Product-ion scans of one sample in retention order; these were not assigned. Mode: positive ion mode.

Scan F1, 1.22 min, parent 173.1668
<83.0857, 108>
<84.0890, 145>
<90.0914, 999>
<91.0946, 638>

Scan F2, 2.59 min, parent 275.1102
<93.0701, 53>
<95.0493, 52>
<100.0758, 86>
<107.0858, 55>
<109.0652, 56>
<111.0806, 61>
<135.0806, 53>
<257.1221, 68>
<257.1535, 76>
<275.1085, 999>

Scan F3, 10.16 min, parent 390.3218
<81.0701, 136>
<93.0699, 134>
<95.0857, 184>
<107.0858, 135>
<111.0442, 118>
<121.1013, 138>
<137.0963, 115>
<277.2178, 170>
<309.2429, 247>
<390.3160, 999>

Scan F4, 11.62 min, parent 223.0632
<112.0876, 238>
<124.0870, 241>
<136.0871, 427>
<140.1183, 219>
<163.0577, 299>
<164.1189, 210>
<172.1249, 223>
<177.0740, 296>
<177.1134, 475>
<223.0633, 999>

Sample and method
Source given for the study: environmental samples
Acquired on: Q Exactive
Preparation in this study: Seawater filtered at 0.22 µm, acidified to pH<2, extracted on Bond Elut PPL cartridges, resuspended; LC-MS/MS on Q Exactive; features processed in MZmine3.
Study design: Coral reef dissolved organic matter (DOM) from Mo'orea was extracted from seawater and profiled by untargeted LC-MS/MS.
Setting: coral reef, Mo'orea
Method: Q Exactive LC-MS/MS, PPL extract
Material: seawater DOM (PPL extract)
Study: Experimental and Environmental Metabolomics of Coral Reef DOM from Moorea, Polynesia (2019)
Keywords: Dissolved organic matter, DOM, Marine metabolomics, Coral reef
